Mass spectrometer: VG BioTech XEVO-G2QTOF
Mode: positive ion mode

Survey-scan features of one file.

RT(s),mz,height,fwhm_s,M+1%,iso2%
859,297.079,1.2e2,8,-,-
859,161.970,2.0e2,5,-,-
859,184.989,1.6e2,5,-,-
859,100.934,1.6e2,2,-,-
859,149.930,1.4e2,2,-,-
859,153.956,1.3e2,6,-,-
859,187.965,1.3e2,3,-,-
860,89.940,1.9e2,6,-,-
860,149.936,1.7e2,3,-,-
860,235.876,1.4e2,2,-,-
860,145.951,1.3e2,4,-,-
860,128.969,1.3e2,5,-,-
860,145.954,2.1e2,5,-,-
860,297.086,1.7e2,2,-,-
860,163.965,1.2e2,5,-,-
862,130.006,1.2e2,4,-,-
862,195.948,1.3e2,9,14,-
863,106.991,2.0e2,6,-,-
864,164.949,1.9e2,5,-,-
865,178.950,2.0e2,5,-,-
866,156.964,2.0e2,7,-,-
866,241.882,2.0e2,3,-,-
866,187.965,1.7e2,2,-,-
866,195.952,1.4e2,5,-,-
866,159.964,3.4e2,5,-,-
866,154.964,1.4e2,2,-,-
867,116.948,1.7e2,7,-,-
868,178.948,3.2e2,3,-,-
868,187.959,1.4e2,2,-,-
868,182.961,1.9e2,3,-,-
868,171.991,1.9e2,3,-,-
868,154.969,1.3e2,2,-,-
869,156.966,2.8e2,2,-,-
869,147.932,1.6e2,4,-,-
870,96.961,2.4e2,2,-,-
870,154.966,1.7e2,3,-,-
870,258.887,1.3e2,1,-,-
871,195.913,1.3e2,3,-,-
871,275.888,2.0e2,4,-,-
873,97.969,3.2e2,8,-,-
873,145.953,2.7e2,10,-,-
873,281.053,1.4e2,3,-,-
874,149.930,1.4e2,9,-,-
874,187.962,1.3e2,6,-,-
874,97.967,3.6e2,5,-,-
874,142.961,3.4e2,5,-,-
874,182.962,2.0e2,1,-,-
874,140.995,1.3e2,5,-,-
874,119.942,1.3e2,2,-,-
875,182.988,4.0e2,5,-,-
875,158.003,1.5e2,6,-,-
875,171.147,1.2e2,5,-,-
875,96.963,2.8e2,6,-,-
875,178.946,2.8e2,4,-,-
876,114.972,1.6e2,4,-,-
876,182.959,1.3e2,3,-,-
876,146.936,4.2e2,7,-,-
876,186.982,1.2e2,2,-,-
877,139.962,4.1e2,11,-,-
877,187.956,1.2e2,3,-,-
878,142.957,3.7e2,7,-,-
878,159.970,3.5e2,10,-,-
878,158.003,1.6e2,5,-,-
879,164.947,2.0e2,5,-,-
879,140.999,1.3e2,2,-,-
880,235.867,1.2e2,5,-,-
880,131.972,1.4e2,5,-,-
880,142.966,1.4e2,4,-,-
882,156.959,1.6e2,4,-,-
882,258.880,1.4e2,3,-,-
882,169.977,1.2e2,4,-,-
882,133.947,1.2e2,7,-,-
882,149.929,1.3e2,3,-,-
883,136.946,1.4e2,3,-,-
884,178.949,2.4e2,10,-,-
884,133.950,1.8e2,5,-,-
884,146.931,1.8e2,4,-,-
884,145.954,1.6e2,4,-,-
884,187.957,1.4e2,2,-,-
885,171.994,1.7e2,3,-,-
885,142.961,3.4e2,11,-,-
885,89.940,1.8e2,6,-,-
885,195.951,1.8e2,2,-,-
886,182.960,1.9e2,7,-,-
886,172.974,1.4e2,2,-,-
886,99.970,1.3e2,3,-,-
886,275.889,1.3e2,7,-,-
887,149.934,1.5e2,6,-,-
887,161.969,2.2e2,2,-,-
887,100.932,2.1e2,2,-,-
888,89.942,1.6e2,4,-,-
889,142.958,2.5e2,4,-,-
889,156.961,1.4e2,4,-,-
889,202.949,1.2e2,5,-,-
890,97.966,3.0e2,4,-,-
890,182.964,2.4e2,4,-,-
891,139.960,1.5e2,5,-,-
892,195.950,2.8e2,3,-,-
892,142.963,2.3e2,2,-,-
892,258.888,1.9e2,6,-,-
893,133.947,1.4e2,5,-,-
893,145.925,2.6e2,5,-,-
893,154.967,2.4e2,3,-,-
893,161.972,2.0e2,2,-,-
893,171.995,1.4e2,3,-,-
894,182.960,1.3e2,4,-,-
894,184.957,1.3e2,6,-,-
894,142.968,1.2e2,3,-,-
894,164.948,1.5e2,4,-,-
895,140.997,1.3e2,4,-,-
895,154.971,1.6e2,2,-,-
895,263.864,1.5e2,4,-,-
895,114.973,1.3e2,4,-,-
896,169.973,1.2e2,4,-,-
